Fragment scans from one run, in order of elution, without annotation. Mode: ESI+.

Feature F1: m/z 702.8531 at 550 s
n	m/z	I
1	158.964	226
2	226.953	560
3	294.945	258
4	362.926	586
5	430.919	999
6	430.970	164
7	498.895	232
8	566.888	212
9	634.881	181
10	700.614	201

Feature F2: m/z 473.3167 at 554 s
n	m/z	I
1	150.018	208
2	150.997	171
3	163.021	208
4	200.063	292
5	202.062	244
6	269.961	190
7	323.187	186
8	378.841	190
9	471.325	306
10	473.317	999

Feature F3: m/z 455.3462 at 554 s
n	m/z	I
1	188.979	150
2	221.860	157
3	223.146	135
4	226.957	217
5	270.313	153
6	271.312	187
7	452.518	531
8	453.378	157
9	453.523	471
10	455.351	999

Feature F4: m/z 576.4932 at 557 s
n	m/z	I
1	164.914	68
2	180.106	71
3	226.948	75
4	438.210	83
5	507.151	68
6	552.929	77
7	573.408	160
8	573.464	69
9	573.525	92
10	576.496	999

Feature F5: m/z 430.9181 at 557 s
n	m/z	I
1	112.042	99
2	158.966	211
3	226.886	95
4	226.951	999
5	280.116	89
6	294.932	151
7	362.929	142
8	428.239	87
9	429.236	92
10	429.310	123

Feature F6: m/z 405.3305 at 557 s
n	m/z	I
1	120.870	214
2	138.965	172
3	172.975	124
4	226.959	255
5	268.846	179
6	339.144	207
7	400.973	179
8	403.232	276
9	403.311	276
10	405.336	999

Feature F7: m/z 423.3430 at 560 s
n	m/z	I
1	168.062	104
2	216.921	250
3	217.077	104
4	251.137	115
5	276.917	104
6	301.145	120
7	359.013	125
8	383.199	107
9	421.221	152
10	423.341	999

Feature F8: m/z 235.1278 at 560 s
n	m/z	I
1	186.120	772
2	210.897	999
3	212.887	681
4	220.897	704

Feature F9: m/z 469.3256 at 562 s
n	m/z	I
1	149.008	234
2	200.065	214
3	266.983	191
4	267.123	165
5	289.318	203
6	298.358	237
7	360.052	165
8	410.373	153
9	467.355	184
10	469.324	999

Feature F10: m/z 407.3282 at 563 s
n	m/z	I
1	132.996	166
2	221.173	224
3	226.947	366
4	238.114	157
5	250.181	195
6	271.168	171
7	308.174	157
8	338.346	185
9	404.996	176
10	407.329	999

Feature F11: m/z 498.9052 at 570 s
n	m/z	I
1	158.961	198
2	202.100	144
3	202.904	156
4	226.951	999
5	227.957	220
6	294.930	163
7	295.960	134
8	362.930	629
9	430.911	211
10	496.287	150

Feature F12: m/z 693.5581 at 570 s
n	m/z	I
1	298.276	177
2	329.913	177
3	374.423	161
4	422.889	361
5	556.844	158
6	689.929	196
7	690.206	258
8	690.523	230
9	691.569	230
10	693.563	999

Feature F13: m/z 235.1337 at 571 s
n	m/z	I
1	191.874	847
2	204.831	652
3	210.946	999
4	212.910	782

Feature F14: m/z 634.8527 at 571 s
n	m/z	I
1	158.963	437
2	226.951	913
3	279.763	224
4	294.938	177
5	362.927	692
6	430.910	999
7	498.895	338
8	499.911	425
9	567.461	197
10	632.444	220

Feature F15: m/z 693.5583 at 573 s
n	m/z	I
1	226.947	583
2	301.225	289
3	420.880	322
4	430.915	261
5	443.307	272
6	632.444	278
7	672.119	300
8	691.461	355
9	691.607	377
10	693.566	999

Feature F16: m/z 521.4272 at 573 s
n	m/z	I
1	184.895	261
2	243.202	268
3	273.187	281
4	299.345	300
5	312.845	307
6	380.800	320
7	451.224	242
8	463.152	222
9	519.291	268
10	521.422	999

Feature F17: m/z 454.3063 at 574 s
n	m/z	I
1	175.133	260
2	226.949	260
3	257.239	260
4	268.288	287
5	381.324	267
6	385.307	479
7	449.906	260
8	451.368	349
9	452.519	274
10	454.302	999

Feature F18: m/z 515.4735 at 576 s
n	m/z	I
1	226.950	339
2	226.971	294
3	259.053	446
4	310.919	303
5	447.896	464
6	473.707	348
7	483.197	375
8	513.410	348
9	513.883	999
10	515.479	910

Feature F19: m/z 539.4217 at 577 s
n	m/z	I
1	226.958	650
2	270.965	999
3	362.916	813
4	370.030	837
5	405.926	883
6	430.891	883
7	473.364	813
8	497.400	859
9	523.483	859
10	537.433	813

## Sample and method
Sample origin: Homo sapiens
Acquired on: maXis
Preparation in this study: Skin swabs extracted in 50% ethanol, analysed by LC-MS/MS on a Bruker maXis qTOF.
Sample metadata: time: day 6; material: facial skin swab
Data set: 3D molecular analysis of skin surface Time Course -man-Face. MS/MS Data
